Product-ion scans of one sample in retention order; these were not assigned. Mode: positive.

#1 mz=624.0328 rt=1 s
++++ (> 50 %):
622.028
++ (4–15 %):
477.989; 540.004; 558.015
+ (≤ 4 %):
331.954; 351.961; 393.968; 413.975; 415.970; 455.985; 475.992; 541.007; 624.030

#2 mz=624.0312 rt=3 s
++++ (> 50 %):
622.028
++ (4–15 %):
477.988; 540.004
+ (≤ 4 %):
269.936; 331.951; 351.958; 353.953; 393.970; 413.974; 415.972; 455.985; 475.993; 541.005; 558.014; 624.035

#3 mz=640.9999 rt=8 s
++++ (> 50 %):
602.021
+++ (15–50 %):
181.882; 260.889; 287.999; 303.776; 313.203; 316.959; 358.940; 361.826; 378.009; 379.860; 414.966; 419.033; 421.955; 439.880; 446.508; 457.825; 458.387; 467.400; 478.336; 482.878; 491.921; 514.144; 520.300; 545.474; 547.144; 582.015; 598.922; 599.970; 603.023; 610.619; 617.961; 619.950; 620.976; 622.052; 622.107

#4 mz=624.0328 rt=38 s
++++ (> 50 %):
622.028
++ (4–15 %):
540.006; 558.015
+ (≤ 4 %):
331.952; 351.959; 393.970; 395.966; 413.975; 415.972; 455.984; 457.985; 475.992; 477.989; 541.009; 624.031

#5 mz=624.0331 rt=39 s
++++ (> 50 %):
622.029
++ (4–15 %):
477.987; 540.004; 558.016
+ (≤ 4 %):
289.939; 331.954; 351.958; 393.971; 413.975; 415.970; 455.988; 475.994; 541.007; 624.032

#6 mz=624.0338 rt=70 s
++++ (> 50 %):
622.028
++ (4–15 %):
477.988; 540.005; 558.016
+ (≤ 4 %):
289.944; 331.954; 351.958; 393.968; 413.974; 415.972; 455.986; 475.993; 541.005; 624.036

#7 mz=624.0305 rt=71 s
++++ (> 50 %):
622.028
++ (4–15 %):
477.989; 540.004; 558.016
+ (≤ 4 %):
331.952; 353.955; 393.970; 413.974; 415.969; 455.987; 475.991; 541.010; 624.030

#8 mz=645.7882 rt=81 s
++++ (> 50 %):
644.011
++ (4–15 %):
102.060; 136.060; 147.044; 196.060; 213.084; 214.093; 216.095; 221.128; 234.142; 246.093; 250.953; 257.123; 298.145; 301.060; 326.171; 347.139; 373.146; 391.048; 411.063; 412.796; 419.344; 460.956; 474.254; 492.041; 508.169; 518.726; 537.634; 556.228; 558.921; 560.922; 578.292; 611.098; 642.354; 644.239; 644.288

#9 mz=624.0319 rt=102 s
++++ (> 50 %):
622.028
+++ (15–50 %):
540.004
++ (4–15 %):
477.987; 558.015
+ (≤ 4 %):
289.944; 331.954; 351.960; 393.969; 413.977; 415.969; 455.987; 457.984; 475.991; 541.006; 624.033

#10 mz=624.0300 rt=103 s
++++ (> 50 %):
622.029
++ (4–15 %):
477.989; 540.005; 558.016
+ (≤ 4 %):
287.946; 289.943; 291.938; 331.952; 351.958; 393.970; 413.978; 415.973; 455.985; 457.981; 475.991; 541.008; 624.032

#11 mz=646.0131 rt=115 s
++++ (> 50 %):
644.008
++ (4–15 %):
173.099; 214.152; 245.064; 266.912; 275.229; 280.960; 323.226; 336.060; 344.895; 356.159; 365.440; 373.904; 377.898; 383.435; 399.197; 409.373; 420.873; 429.161; 433.153; 436.955; 437.680; 441.477; 459.551; 463.669; 467.177; 471.057; 481.895; 486.682; 510.073; 511.814; 517.476; 528.563; 599.795; 602.010; 622.025

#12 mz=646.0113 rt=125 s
++++ (> 50 %):
644.006
++ (4–15 %):
137.001; 145.045; 199.067; 206.035; 213.143; 228.141; 230.144; 271.851; 317.055; 330.183; 333.079; 344.419; 377.039; 385.702; 404.884; 414.990; 425.865; 434.948; 435.061; 436.224; 437.172; 443.885; 447.115; 454.166; 460.721; 469.999; 489.681; 492.827; 507.169; 543.019; 569.481; 602.303; 608.247; 624.757; 644.304

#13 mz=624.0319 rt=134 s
++++ (> 50 %):
622.028
++ (4–15 %):
477.988; 540.004; 558.014
+ (≤ 4 %):
331.951; 351.957; 393.969; 413.975; 415.973; 455.984; 475.992; 541.008; 624.032

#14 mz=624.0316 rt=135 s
++++ (> 50 %):
622.028
++ (4–15 %):
477.987; 540.005; 558.014
+ (≤ 4 %):
289.942; 331.952; 351.958; 393.969; 413.977; 415.974; 455.986; 475.992; 541.002; 624.030

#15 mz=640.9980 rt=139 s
++++ (> 50 %):
147.075; 155.123; 158.089; 173.091; 175.115; 199.078; 203.100; 220.137; 309.145; 345.860; 380.975; 394.171; 404.162; 412.225; 426.756; 441.246; 487.653; 489.390; 500.971; 503.290; 518.558; 537.753; 558.158; 562.922; 563.630; 576.674; 582.003; 582.037; 585.747; 594.173; 597.608; 602.018; 602.076; 605.303; 621.919; 623.910

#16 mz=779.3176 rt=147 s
++++ (> 50 %):
460.203; 779.322
+++ (15–50 %):
120.080; 199.104; 213.083; 217.133; 227.103; 228.107; 244.126; 284.126; 301.149; 320.123; 342.129; 355.167; 363.154; 399.148; 401.798; 443.199; 461.214; 531.271; 546.214; 575.246; 602.027; 674.269; 675.290; 676.274; 761.301
++ (4–15 %):
185.087; 205.097; 216.101; 417.674; 502.232; 527.234; 528.228; 547.214; 650.222

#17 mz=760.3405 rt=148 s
++++ (> 50 %):
129.102; 185.089; 213.085; 760.340
+++ (15–50 %):
148.062; 183.147; 185.130; 196.060; 214.085; 230.150; 249.109; 291.126; 308.159; 326.171; 343.197; 377.200; 443.152; 454.223; 475.175; 589.261; 700.242; 736.320; 751.334; 751.815
++ (4–15 %):
130.047; 167.079; 171.073; 186.097; 212.138; 295.183; 298.175; 327.172; 498.209; 568.277; 607.283; 687.304

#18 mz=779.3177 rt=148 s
++++ (> 50 %):
227.101; 320.129; 460.198; 461.203; 674.275; 779.316
+++ (15–50 %):
120.078; 199.108; 284.123; 285.123; 321.130; 327.175; 355.156; 356.157; 399.150; 413.188; 417.170; 442.194; 468.692; 518.223; 547.216; 559.206; 576.219; 603.237; 622.022; 675.280; 724.801; 761.302
++ (4–15 %):
342.126; 373.123; 373.135; 424.210; 470.179; 500.217; 528.943; 575.226

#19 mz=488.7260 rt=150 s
++++ (> 50 %):
120.081; 255.145
+++ (15–50 %):
141.100; 175.117; 191.115; 272.169; 288.077; 326.184; 343.208; 458.231
++ (4–15 %):
103.054; 129.063; 129.102; 152.057; 158.089; 166.116; 173.057; 173.087; 177.101; 181.046; 203.107; 205.099; 206.099; 212.138; 219.121; 238.119; 240.129; 244.095; 256.126; 256.152; 276.132; 289.083; 341.113; 344.218; 397.758; 413.109

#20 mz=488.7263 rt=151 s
++++ (> 50 %):
120.080
+++ (15–50 %):
175.117; 177.102; 255.144; 343.207; 458.231
++ (4–15 %):
102.054; 103.054; 116.067; 121.083; 129.066; 140.082; 158.093; 159.075; 173.130; 178.104; 185.101; 191.118; 212.139; 216.098; 229.120; 231.109; 258.144; 272.169; 276.134; 277.137; 288.082; 295.194; 313.114; 325.199; 326.179; 341.113; 344.211; 351.158; 359.122; 459.241

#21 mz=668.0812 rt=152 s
++++ (> 50 %):
622.026
+++ (15–50 %):
312.162
++ (4–15 %):
129.101; 134.988; 159.075; 169.096; 170.046; 224.093; 226.119; 230.073; 230.115; 235.105; 240.136; 241.155; 242.119; 259.090; 285.151; 295.137; 309.153; 311.166; 343.216; 347.668; 356.198; 384.196; 390.197; 413.169; 517.295; 520.164; 528.174; 533.185; 540.000; 601.649; 616.645; 623.028; 623.303; 625.032

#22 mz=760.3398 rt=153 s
++++ (> 50 %):
129.102; 185.090; 213.086; 760.341
+++ (15–50 %):
183.149; 216.100; 230.149; 249.107; 308.163; 326.170; 377.202; 454.228; 478.250
++ (4–15 %):
130.105; 171.075; 196.060; 211.144; 221.126; 231.097; 242.151; 243.109; 298.176; 339.201; 343.197; 442.154; 455.233; 460.240; 475.162; 568.271; 607.291; 669.307; 700.235; 702.827; 751.337; 751.827; 752.324

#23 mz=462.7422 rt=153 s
++++ (> 50 %):
110.070; 130.048; 147.075
+++ (15–50 %):
102.052; 115.086; 129.101; 141.101; 144.073; 152.082; 154.057; 167.084; 169.096; 173.127; 183.112; 183.154; 186.121; 193.109; 199.102; 204.074; 209.143; 210.141; 221.104; 224.063; 237.137; 249.093; 257.151; 267.109; 269.114; 271.153; 285.154; 295.104; 324.067; 325.183; 344.208; 346.159; 364.159

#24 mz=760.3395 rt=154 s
++++ (> 50 %):
129.102; 185.091; 213.086; 326.170; 760.339
+++ (15–50 %):
183.148; 196.061; 230.148; 249.107; 308.159; 377.202; 454.229; 478.247; 751.825
++ (4–15 %):
101.071; 148.059; 211.144; 214.090; 231.098; 231.152; 242.150; 243.109; 245.075; 298.172; 327.171; 343.198; 359.192; 374.120; 425.125; 442.162; 455.231; 568.273; 589.217; 607.290; 687.317; 751.338

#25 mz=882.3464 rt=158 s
++++ (> 50 %):
476.196; 882.341
+++ (15–50 %):
227.101; 371.156; 407.153; 477.196; 690.260
++ (4–15 %):
185.092; 199.105; 201.122; 207.110; 228.105; 235.107; 256.096; 284.121; 315.147; 343.157; 399.151; 440.171; 458.201; 497.201; 504.202; 569.329; 591.230; 593.228; 633.245; 634.246; 648.235; 648.274; 649.260; 691.289; 704.580; 731.278; 777.304; 778.313; 864.343

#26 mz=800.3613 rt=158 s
++++ (> 50 %):
201.123; 229.118; 301.148
+++ (15–50 %):
183.107; 284.126; 439.223; 486.265
++ (4–15 %):
133.061; 169.096; 259.088; 283.158; 302.156; 310.169; 312.126; 328.184; 372.192; 397.926; 411.206; 429.192; 457.226; 475.217; 546.214; 568.216; 568.271; 586.260; 589.071; 590.159; 593.708; 596.728; 601.644; 622.021; 643.262; 700.324; 712.400; 780.789; 797.429

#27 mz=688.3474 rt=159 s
++++ (> 50 %):
218.150; 358.123; 688.343
+++ (15–50 %):
147.111; 185.126; 195.114; 197.129; 229.081; 245.074; 341.132; 359.123; 373.196; 443.205; 471.206; 499.973; 602.018; 622.032; 623.046
++ (4–15 %):
120.021; 220.155; 227.103; 246.077; 296.107; 300.123; 374.157; 455.193; 472.296; 477.536; 490.060; 491.699; 501.087; 504.707; 574.216; 575.314; 598.212; 667.740

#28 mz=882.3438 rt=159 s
++++ (> 50 %):
476.197; 882.336
+++ (15–50 %):
227.100; 284.123; 371.155; 407.155; 440.171; 456.166; 477.198; 633.260; 648.239
++ (4–15 %):
116.070; 199.106; 207.112; 244.134; 320.123; 344.125; 361.151; 379.140; 399.152; 458.186; 468.169; 478.204; 491.149; 504.206; 543.218; 591.218; 599.941; 616.236; 644.270; 690.283; 759.283; 777.305; 778.302; 789.869; 864.330

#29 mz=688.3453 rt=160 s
++++ (> 50 %):
229.085; 245.077; 688.346
+++ (15–50 %):
114.051; 148.058; 159.077; 187.113; 215.135; 217.085; 218.150; 227.097; 229.159; 230.080; 259.088; 300.138; 318.069; 326.160; 330.123; 342.663; 358.123; 359.132; 374.155; 384.191; 417.162; 443.221; 451.084; 455.228; 472.204; 473.216; 540.011; 545.238; 553.935; 579.287; 622.032; 623.032; 653.250

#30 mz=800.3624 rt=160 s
++++ (> 50 %):
201.124; 229.116; 301.152
+++ (15–50 %):
133.062; 169.097; 170.095; 183.072; 199.098; 202.126; 211.101; 226.080; 228.092; 259.096; 272.998; 358.166; 384.062; 425.138; 433.530; 440.211; 449.162; 457.229; 482.199; 488.193; 568.296; 586.261; 600.756; 605.741; 613.742; 621.076; 630.550; 641.278; 643.292; 658.285; 704.521; 721.724; 734.316

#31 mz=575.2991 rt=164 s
++++ (> 50 %):
185.163
+++ (15–50 %):
129.098; 130.085; 189.086; 213.161; 217.084; 290.097; 332.117; 333.215; 361.164; 397.073; 506.173; 573.340
++ (4–15 %):
117.073; 136.076; 141.106; 147.070; 187.108; 201.123; 214.770; 226.114; 227.072; 229.150; 234.149; 240.098; 244.094; 300.185; 302.141; 397.712; 399.154; 403.699; 482.189; 488.186; 495.924; 516.476; 518.207

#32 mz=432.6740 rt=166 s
++++ (> 50 %):
115.082; 127.038; 155.082; 268.112; 324.124; 397.151
+++ (15–50 %):
102.054; 110.068; 116.067; 120.080; 126.055; 129.100; 130.085; 143.079; 145.102; 153.069; 157.097; 173.092; 173.127; 175.068; 187.104; 187.141; 198.113; 199.104; 239.109; 250.084; 260.100; 270.136; 275.099; 290.113; 325.186; 341.701; 360.140; 406.134; 424.157; 432.671

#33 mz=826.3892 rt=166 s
++++ (> 50 %):
330.128; 401.167
+++ (15–50 %):
169.095; 187.108; 240.131; 258.144; 259.093; 402.169; 426.235; 427.233; 569.253; 640.289; 824.857
++ (4–15 %):
101.069; 141.099; 188.114; 213.083; 302.124; 313.126; 331.130; 432.706; 451.177; 458.102; 466.652; 486.955; 497.264; 497.297; 498.224; 558.186; 561.235; 570.259; 618.093; 622.012; 641.293; 685.486; 821.896

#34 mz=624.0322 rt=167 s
++++ (> 50 %):
622.028
++ (4–15 %):
477.989; 540.005; 558.014
+ (≤ 4 %):
289.943; 290.927; 331.954; 351.960; 353.955; 393.969; 413.978; 415.972; 455.987; 475.992; 541.006; 624.031

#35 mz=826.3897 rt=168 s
++++ (> 50 %):
330.127; 401.164
+++ (15–50 %):
169.096; 187.108; 240.133; 241.080; 258.139; 259.092; 402.167; 426.232; 569.254; 640.294
++ (4–15 %):
84.042; 212.140; 216.137; 302.130; 311.180; 312.121; 312.173; 347.122; 383.150; 401.214; 427.243; 490.237; 497.295; 498.224; 499.094; 577.507; 598.753; 619.832; 623.017; 637.777; 641.290; 814.729; 815.837; 816.338

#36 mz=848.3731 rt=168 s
++++ (> 50 %):
848.370
++ (4–15 %):
146.061; 162.096; 200.104; 225.097; 225.135; 251.095; 316.148; 358.119; 385.347; 390.128; 450.230; 475.269; 515.201; 523.583; 540.286; 547.075; 590.301; 591.284; 596.024; 601.629; 627.117; 637.084; 649.233; 658.168; 663.161; 679.263; 722.401; 763.865; 778.327; 787.137; 815.041; 816.337; 830.053; 831.367; 844.440

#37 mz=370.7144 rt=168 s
++++ (> 50 %):
129.102; 136.074
+++ (15–50 %):
110.072; 116.069; 119.048; 120.080; 129.067; 137.083; 154.047; 172.061; 174.089; 181.052; 210.157; 215.101; 223.154; 229.927; 237.123; 240.134; 245.072; 273.080; 297.993; 351.959; 355.951
++ (4–15 %):
216.149; 222.122; 241.117; 272.131; 301.056; 339.099; 354.138

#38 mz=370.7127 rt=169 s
++++ (> 50 %):
120.078; 129.103; 136.075
+++ (15–50 %):
101.107; 110.071; 119.047; 130.086; 130.104; 137.075; 141.063; 147.112; 157.060; 158.093; 168.074; 174.092; 178.133; 199.114; 201.119; 213.107; 215.103; 226.151; 235.124; 237.122; 239.152; 240.136; 242.195; 258.185; 290.983; 297.985; 307.988; 313.942; 360.685

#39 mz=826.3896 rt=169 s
++++ (> 50 %):
240.133; 330.128; 401.165
+++ (15–50 %):
169.101; 187.109; 241.079; 258.145; 259.091; 331.137; 402.167; 426.230; 427.231; 502.398; 630.777; 640.280
++ (4–15 %):
102.048; 125.915; 188.103; 259.136; 266.169; 311.166; 355.142; 498.212; 499.232; 533.273; 553.471; 564.609; 569.256; 577.641; 614.601; 675.073; 675.135; 769.878; 808.391; 823.432; 824.085

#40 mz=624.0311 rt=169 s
++++ (> 50 %):
622.028
++ (4–15 %):
477.990; 540.004; 558.014
+ (≤ 4 %):
269.935; 331.953; 351.958; 393.971; 413.977; 415.973; 455.986; 457.982; 475.991; 541.010; 624.031

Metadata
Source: Mus musculus
Mass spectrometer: maXis
Preparation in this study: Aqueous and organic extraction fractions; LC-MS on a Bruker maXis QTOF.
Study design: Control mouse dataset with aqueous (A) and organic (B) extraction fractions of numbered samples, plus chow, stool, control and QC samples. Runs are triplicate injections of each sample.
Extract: aqueous
Project: Mouse dataset
